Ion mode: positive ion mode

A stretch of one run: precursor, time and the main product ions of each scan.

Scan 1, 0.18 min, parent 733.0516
{"mz": [115.0356, 131.0018, 149.0130, 169.0234, 377.0125, 602.0150, 622.0273, 623.0339, 644.0115], "rel_int": [10.5, 36.3, 12.1, 8.2, 13.6, 7.7, 100.0, 9.4, 90.3]}

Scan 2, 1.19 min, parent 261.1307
{"mz": [100.0752, 101.0586, 109.0270, 112.9921, 131.0018, 144.0783, 149.0135, 166.9795, 168.0984, 261.1308], "rel_int": [10.4, 5.4, 16.1, 7.0, 42.8, 5.5, 17.3, 5.2, 4.4, 100.0]}

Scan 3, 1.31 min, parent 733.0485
{"mz": [115.0354, 131.0020, 149.0123, 377.0164, 569.4396, 602.0253, 622.0262, 623.0184, 644.0093, 645.0080], "rel_int": [9.7, 36.2, 17.0, 24.5, 4.8, 13.1, 68.2, 11.8, 100.0, 5.1]}

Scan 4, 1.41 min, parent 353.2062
{"mz": [72.0825, 126.1280, 130.9998, 144.1379, 145.1433, 155.0833, 185.0119, 192.1034, 351.1521, 351.1843], "rel_int": [6.6, 35.3, 6.4, 100.0, 6.0, 6.5, 4.2, 4.7, 4.6, 5.8]}

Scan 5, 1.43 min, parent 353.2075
{"mz": [109.1039, 116.0735, 126.1278, 131.0004, 136.0778, 144.1378, 145.1392, 162.0505], "rel_int": [4.2, 6.1, 31.5, 5.2, 4.9, 100.0, 4.3, 4.5]}

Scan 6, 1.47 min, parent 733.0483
{"mz": [112.9904, 115.0378, 131.0018, 149.0114, 377.0165, 602.0175, 622.0316, 623.0269, 644.0116, 645.0077], "rel_int": [8.2, 13.2, 27.9, 9.7, 29.1, 7.2, 60.5, 8.2, 100.0, 8.1]}

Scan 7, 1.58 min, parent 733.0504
{"mz": [115.0377, 131.0009, 149.0134, 377.0135, 602.0251, 622.0277, 623.0314, 644.0105, 645.0077], "rel_int": [11.7, 35.0, 21.5, 44.1, 11.5, 100.0, 12.4, 98.4, 15.6]}

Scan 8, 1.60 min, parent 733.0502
{"mz": [115.0369, 131.0016, 149.0103, 167.0276, 377.0164, 622.0305, 623.0461, 644.0104, 645.0154], "rel_int": [10.8, 37.7, 4.7, 6.6, 17.6, 77.6, 11.9, 100.0, 10.4]}

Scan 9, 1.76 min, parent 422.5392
{"mz": [116.9865, 131.0020, 149.0118], "rel_int": [11.9, 100.0, 41.3]}

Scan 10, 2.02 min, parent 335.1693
{"mz": [151.0065, 174.0247, 192.0325, 199.0947, 202.0202, 246.0087, 264.0170, 282.0278, 333.1357, 335.1678], "rel_int": [6.5, 6.1, 7.3, 9.8, 17.5, 38.9, 26.5, 20.3, 6.4, 100.0]}

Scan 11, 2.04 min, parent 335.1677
{"mz": [127.0381, 131.0017, 199.0934, 202.0138, 217.0346, 246.0062, 264.0177, 282.0320, 333.1442, 335.1674], "rel_int": [5.9, 9.5, 11.7, 4.4, 4.6, 8.9, 7.5, 8.4, 5.8, 100.0]}

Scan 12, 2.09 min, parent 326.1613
{"mz": [107.0494, 136.0614, 148.0621, 149.0634, 202.1105, 220.1192, 221.1227, 326.1614], "rel_int": [19.3, 4.3, 27.2, 2.5, 3.0, 100.0, 9.7, 8.2]}

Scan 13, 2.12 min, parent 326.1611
{"mz": [107.0493, 136.0623, 148.0619, 149.0645, 202.1090, 220.1197, 221.1222, 225.1223, 326.1648], "rel_int": [17.7, 2.6, 31.9, 3.2, 2.3, 100.0, 9.5, 2.5, 9.2]}

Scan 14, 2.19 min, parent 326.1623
{"mz": [101.0602, 107.0497, 148.0617, 189.1018, 202.1088, 207.1126, 208.1156, 220.1195, 221.1220, 225.1218], "rel_int": [5.6, 20.7, 39.7, 8.9, 3.5, 57.9, 9.3, 100.0, 8.8, 5.4]}

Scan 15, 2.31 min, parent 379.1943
{"mz": [221.1277, 223.0623, 242.1364, 251.1405, 259.1180, 261.1225, 281.1511, 321.1845, 377.1766, 379.1935], "rel_int": [2.4, 1.8, 1.7, 1.8, 1.7, 1.9, 3.4, 1.7, 21.2, 100.0]}

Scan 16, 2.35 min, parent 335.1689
{"mz": [146.0959, 150.0664, 179.0808, 199.0957, 200.1033, 202.0977, 204.1127, 220.1088, 265.1298, 335.1723], "rel_int": [22.5, 37.6, 23.2, 39.3, 29.3, 100.0, 59.4, 36.3, 43.6, 65.7]}

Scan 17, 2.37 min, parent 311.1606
{"mz": [101.0599, 109.0762, 147.0917, 193.0963, 209.1288, 210.1323, 211.1071, 293.1511, 309.1814, 311.1611], "rel_int": [11.6, 7.3, 16.1, 12.5, 97.5, 10.8, 6.4, 7.4, 100.0, 22.9]}

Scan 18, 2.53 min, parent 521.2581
{"mz": [89.0600, 133.0859, 177.1122, 281.0706, 281.1476, 299.0804, 503.3035, 518.2268, 519.2318, 521.2580], "rel_int": [1.4, 3.0, 2.6, 1.4, 1.2, 1.6, 0.9, 2.7, 1.6, 100.0]}

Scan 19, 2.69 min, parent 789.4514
{"mz": [786.4209, 789.4513], "rel_int": [0.9, 100.0]}

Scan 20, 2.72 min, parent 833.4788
{"mz": [133.0864, 830.4507, 833.4779], "rel_int": [0.5, 0.9, 100.0]}

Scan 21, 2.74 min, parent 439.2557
{"mz": [89.0608, 133.0871, 144.0784, 166.0907, 177.1137, 180.1039, 221.1395, 317.1533, 391.1970, 437.2354], "rel_int": [100.0, 96.2, 16.9, 8.7, 56.0, 7.6, 11.1, 8.9, 7.5, 8.0]}

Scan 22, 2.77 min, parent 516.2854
{"mz": [89.0606, 102.0684, 124.0814, 133.0867, 144.0778, 177.1135, 513.2772, 513.7781, 514.2762, 516.2858], "rel_int": [4.8, 1.2, 1.1, 6.3, 1.0, 2.6, 3.1, 2.2, 1.3, 100.0]}

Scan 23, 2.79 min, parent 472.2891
{"mz": [89.0605, 133.0869, 136.0876, 166.0873, 180.1033, 182.0934, 344.1741, 345.1831, 346.1857, 470.2674], "rel_int": [12.3, 12.7, 10.1, 11.5, 12.0, 71.1, 7.1, 100.0, 22.4, 52.0]}

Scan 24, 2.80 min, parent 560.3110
{"mz": [89.0605, 133.0866, 144.0774, 166.0904, 177.1127, 557.3026, 557.8045, 558.3032, 560.3113], "rel_int": [2.0, 3.2, 1.0, 0.5, 1.5, 2.7, 1.7, 1.0, 100.0]}

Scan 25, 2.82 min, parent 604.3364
{"mz": [89.0603, 124.0811, 133.0863, 144.0773, 166.0904, 177.1128, 601.3273, 601.8292, 602.3295, 604.3368], "rel_int": [2.6, 0.6, 3.9, 1.1, 0.7, 2.1, 2.6, 1.5, 0.8, 100.0]}

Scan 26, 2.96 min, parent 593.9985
{"mz": [73.0270, 80.0530, 87.0424, 89.0578, 102.0653, 124.0777, 133.0828, 144.0734, 177.1079, 470.2543], "rel_int": [13.1, 13.5, 12.3, 66.3, 30.4, 29.6, 100.0, 11.8, 39.8, 12.5]}

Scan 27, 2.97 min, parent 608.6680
{"mz": [73.0253, 89.0555, 102.0625, 124.0739, 133.0791, 144.0694, 177.1030, 180.0928, 303.1543, 317.1334], "rel_int": [14.1, 74.7, 32.6, 35.0, 100.0, 13.8, 41.0, 75.2, 39.5, 21.9]}

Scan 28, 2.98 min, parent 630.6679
{"mz": [89.0555, 102.0625, 124.0743, 133.0791, 144.0695, 166.0814, 177.1032, 221.1266, 628.6451, 628.9801], "rel_int": [65.7, 19.1, 23.0, 100.0, 31.0, 21.2, 55.1, 15.1, 26.4, 22.6]}

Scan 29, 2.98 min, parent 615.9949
{"mz": [89.0556, 102.0625, 124.0742, 133.0792, 144.0696, 166.0817, 177.1031, 221.1266, 613.9707, 614.3060], "rel_int": [73.6, 26.2, 24.4, 100.0, 30.5, 16.6, 52.7, 13.6, 17.7, 16.2]}

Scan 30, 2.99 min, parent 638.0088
{"mz": [73.0250, 80.0510, 87.0398, 89.0554, 102.0624, 124.0742, 133.0791, 144.0694, 146.0863, 177.1028], "rel_int": [12.3, 12.5, 13.5, 68.6, 31.0, 29.7, 100.0, 17.1, 13.4, 42.1]}
